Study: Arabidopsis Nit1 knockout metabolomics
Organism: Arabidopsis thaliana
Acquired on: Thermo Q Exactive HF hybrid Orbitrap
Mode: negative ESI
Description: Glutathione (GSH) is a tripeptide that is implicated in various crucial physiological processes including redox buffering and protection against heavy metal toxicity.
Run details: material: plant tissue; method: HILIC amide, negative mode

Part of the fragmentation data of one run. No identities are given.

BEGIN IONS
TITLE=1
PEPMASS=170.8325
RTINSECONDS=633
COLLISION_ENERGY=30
61.9870 9
124.8901 100
126.8799 9
170.8325 80
END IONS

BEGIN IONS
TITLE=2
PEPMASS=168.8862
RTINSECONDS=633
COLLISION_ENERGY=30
61.9871 10
122.8931 100
END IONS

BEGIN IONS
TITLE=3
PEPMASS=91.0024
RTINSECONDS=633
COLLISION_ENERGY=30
56.6315 100
56.9801 84
82.3324 80
83.3844 88
END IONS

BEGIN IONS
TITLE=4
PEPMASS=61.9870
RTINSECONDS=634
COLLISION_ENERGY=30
61.9870 100
END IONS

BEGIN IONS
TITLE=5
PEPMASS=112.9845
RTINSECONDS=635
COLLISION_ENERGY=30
68.9944 74
85.0215 85
85.0280 100
END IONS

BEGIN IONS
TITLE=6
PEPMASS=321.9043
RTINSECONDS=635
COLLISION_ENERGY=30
61.9870 53
163.9505 15
191.9457 100
END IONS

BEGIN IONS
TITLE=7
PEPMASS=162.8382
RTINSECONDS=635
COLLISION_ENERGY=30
55.5542 1
58.1746 1
61.9871 20
149.7051 1
162.8383 100
END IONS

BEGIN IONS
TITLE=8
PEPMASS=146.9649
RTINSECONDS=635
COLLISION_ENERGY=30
61.9870 100
END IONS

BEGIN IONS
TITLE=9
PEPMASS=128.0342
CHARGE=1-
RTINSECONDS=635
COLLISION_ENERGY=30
50.3869 2
56.1182 2
62.2027 2
69.0771 2
69.3685 2
106.1739 2
115.6880 2
128.0343 100
END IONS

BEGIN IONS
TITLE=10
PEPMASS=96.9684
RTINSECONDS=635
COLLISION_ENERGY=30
78.9578 100
96.9681 16
END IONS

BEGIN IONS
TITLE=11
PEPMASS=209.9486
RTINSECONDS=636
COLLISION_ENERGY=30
61.9870 100
209.9487 73
END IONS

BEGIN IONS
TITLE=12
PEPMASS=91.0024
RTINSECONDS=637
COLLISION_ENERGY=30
50.3880 100
78.4792 83
END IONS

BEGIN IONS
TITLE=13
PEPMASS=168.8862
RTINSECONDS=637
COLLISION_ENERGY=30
61.9870 10
122.8931 100
END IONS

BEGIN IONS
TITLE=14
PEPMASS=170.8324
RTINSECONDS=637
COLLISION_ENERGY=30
61.9870 10
124.8901 100
126.8797 6
170.8325 66
END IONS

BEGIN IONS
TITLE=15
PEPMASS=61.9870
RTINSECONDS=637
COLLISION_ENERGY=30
61.9870 100
END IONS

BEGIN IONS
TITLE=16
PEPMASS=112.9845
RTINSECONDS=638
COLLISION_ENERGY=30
54.0523 75
54.2027 71
63.2520 77
64.7685 69
68.9947 100
72.0624 89
72.1482 96
END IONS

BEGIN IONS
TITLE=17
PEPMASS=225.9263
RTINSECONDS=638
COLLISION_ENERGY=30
61.9870 100
225.9264 58
END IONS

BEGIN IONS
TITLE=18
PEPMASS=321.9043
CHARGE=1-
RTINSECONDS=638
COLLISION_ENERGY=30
61.9870 64
163.9504 16
191.9457 100
END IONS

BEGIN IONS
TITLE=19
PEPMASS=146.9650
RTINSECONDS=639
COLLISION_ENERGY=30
61.9870 100
END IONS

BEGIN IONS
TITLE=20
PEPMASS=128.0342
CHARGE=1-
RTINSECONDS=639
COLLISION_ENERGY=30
50.9628 2
58.2686 2
71.7604 2
86.1914 2
128.0342 100
END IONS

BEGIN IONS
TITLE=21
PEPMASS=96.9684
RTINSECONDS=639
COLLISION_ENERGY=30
78.9578 100
96.9683 16
END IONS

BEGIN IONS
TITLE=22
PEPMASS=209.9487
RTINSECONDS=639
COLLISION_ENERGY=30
61.9870 100
209.9488 74
END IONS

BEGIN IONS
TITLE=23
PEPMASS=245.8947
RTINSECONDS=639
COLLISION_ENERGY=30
61.9870 100
199.9015 44
245.8949 41
END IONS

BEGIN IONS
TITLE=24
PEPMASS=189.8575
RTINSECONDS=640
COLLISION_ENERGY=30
61.9870 15
101.9508 3
143.8642 100
161.8749 52
189.8575 16
END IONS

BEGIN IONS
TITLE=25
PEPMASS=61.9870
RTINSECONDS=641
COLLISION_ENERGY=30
61.9870 100
END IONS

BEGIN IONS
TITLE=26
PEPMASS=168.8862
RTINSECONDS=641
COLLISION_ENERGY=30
61.9870 9
122.8931 100
END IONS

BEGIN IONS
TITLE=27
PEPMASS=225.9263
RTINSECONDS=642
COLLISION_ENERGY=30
61.9870 100
225.9264 71
END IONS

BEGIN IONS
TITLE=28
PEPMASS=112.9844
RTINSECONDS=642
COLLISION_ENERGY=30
62.4353 71
66.3931 65
68.3935 69
68.9946 100
74.7584 59
END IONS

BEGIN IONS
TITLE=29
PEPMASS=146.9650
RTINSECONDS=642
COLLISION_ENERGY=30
61.9870 100
END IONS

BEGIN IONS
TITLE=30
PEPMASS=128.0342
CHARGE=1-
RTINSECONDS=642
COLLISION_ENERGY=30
52.3241 3
76.5114 3
81.6638 3
124.1623 3
128.0343 100
END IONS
